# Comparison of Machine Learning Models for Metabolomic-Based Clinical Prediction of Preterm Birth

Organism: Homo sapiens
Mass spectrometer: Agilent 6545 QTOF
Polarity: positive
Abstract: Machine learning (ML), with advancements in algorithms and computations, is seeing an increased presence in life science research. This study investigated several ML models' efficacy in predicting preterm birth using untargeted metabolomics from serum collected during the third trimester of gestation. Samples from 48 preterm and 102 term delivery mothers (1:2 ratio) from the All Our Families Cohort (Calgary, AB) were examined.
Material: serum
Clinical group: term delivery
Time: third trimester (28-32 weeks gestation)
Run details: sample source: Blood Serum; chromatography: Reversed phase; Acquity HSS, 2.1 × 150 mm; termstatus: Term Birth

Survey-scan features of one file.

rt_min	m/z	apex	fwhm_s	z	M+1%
0.10	70.513	3.2e2	5	-	-
0.10	69.495	3.2e2	2	-	-
0.11	156.966	3.5e2	14	-	-
0.13	89.009	3.9e2	9	-	-
0.15	90.028	3.2e2	7	-	-
0.27	144.983	4.8e2	38	-	-
0.27	56.964	3.4e2	5	-	-
0.34	90.028	3.2e2	6	-	-
0.34	156.966	3.1e2	13	-	-
0.36	70.513	3.3e2	7	-	-
0.38	56.964	3.3e2	4	-	-
0.41	89.009	3.3e2	9	-	-
0.41	100.024	3.1e2	3	-	-
0.42	98.984	3.9e2	20	-	-
0.47	107.966	3.5e2	12	-	-
0.47	56.964	3.7e2	1	-	-
0.53	70.513	3.5e2	15	-	-
0.63	69.494	3.4e2	2	-	-
0.66	90.028	3.1e2	5	-	-
0.66	89.009	3.1e2	8	-	-
0.66	56.964	3.8e2	8	-	-
0.70	107.966	3.3e2	3	-	-
0.70	69.495	3.4e2	2	-	-
0.71	157.083	6.9e2	29	-	-
0.73	67.996	3.2e2	6	-	-
0.74	90.028	3.4e2	2	-	-
0.74	143.959	3.2e2	9	-	-
0.75	101.025	5.8e2	3	-	-
0.75	151.950	3.5e2	1	-	-
0.76	105.003	1.5e3	4	-	-
0.76	74.032	6.5e2	3	-	-
0.76	88.991	4.9e2	3	-	-
0.76	87.993	4.6e2	3	-	-
0.76	74.531	3.7e2	2	-	-
0.76	123.092	3.4e2	7	-	-
0.76	110.008	1.3e3	3	-	-
0.76	128.019	5.8e2	3	-	-
0.76	77.008	5.1e2	3	-	-
0.77	102.022	6.2e2	3	-	-
0.77	149.953	5.4e2	3	-	-
0.77	295.149	1.4e3	2	-	-
0.77	133.097	9.6e2	2	-	-
0.77	116.070	8.8e2	2	-	-
0.77	291.155	4.3e2	1	-	-
0.78	220.934	9.8e2	2	-	-
0.78	331.146	5.8e2	3	-	-
0.78	152.947	4.0e2	1	-	-
0.78	110.071	3.5e2	3	-	-
0.79	288.921	1.1e3	2	-	-
0.79	243.941	4.7e2	3	-	-
0.79	356.908	4.1e2	2	-	-
0.79	170.093	3.8e2	3	-	-
0.79	156.077	1.5e3	4	-	-
0.79	169.095	1.0e3	4	-	-
0.79	310.186	5.1e2	2	-	-
0.79	304.894	4.2e2	1	-	-
0.80	156.042	3.4e2	2	-	-
0.80	540.887	3.4e2	3	-	-
0.81	212.040	5.4e2	4	-	-
0.81	176.122	4.7e2	4	-	-
0.81	177.061	8.2e2	3	-	-
0.81	178.059	3.6e2	2	-	-
0.81	531.012	3.0e2	2	-	-
0.82	353.128	4.8e2	3	-	-
0.82	608.873	4.7e2	3	-	-
0.82	179.090	3.8e2	2	-	-
0.82	327.051	1.5e3	3	-	-
0.82	310.912	7.3e2	4	-	-
0.82	259.064	5.3e2	3	-	-
0.82	355.056	4.5e2	3	-	-
0.82	710.847	3.7e2	2	-	-
0.83	872.828	7.8e2	2	-	-
0.83	200.041	5.5e2	3	-	-
0.83	582.860	4.5e2	2	-	-
0.83	940.817	4.4e2	2	-	-
0.83	880.818	3.4e2	2	-	-
0.83	668.867	1.3e3	2	-	-
0.83	736.854	1.2e3	3	-	-
0.83	446.886	1.1e3	3	-	-
0.83	804.842	9.0e2	2	-	-
0.83	600.880	6.7e2	2	-	-
0.83	514.873	6.3e2	3	-	-
0.83	650.847	5.2e2	2	-	-
0.83	718.834	5.2e2	2	-	-
0.83	744.845	5.1e2	3	-	-
0.83	676.859	4.9e2	3	-	-
0.83	786.822	3.8e2	2	-	-
0.83	854.809	3.1e2	2	-	-
0.84	364.052	7.7e2	3	-	-
0.84	106.951	5.6e2	4	-	-
0.84	244.924	3.4e2	2	-	-
0.84	454.202	1.7e3	1	-	-
0.84	378.899	1.1e3	4	-	-
0.84	552.040	7.9e2	2	-	-
0.84	298.064	7.8e2	4	-	-
0.84	553.167	5.9e2	3	-	-
0.84	620.027	5.3e2	2	-	-
0.85	624.846	1.8e3	2	-	-
0.85	692.832	1.6e3	2	-	-
0.85	760.819	1.3e3	2	-	-
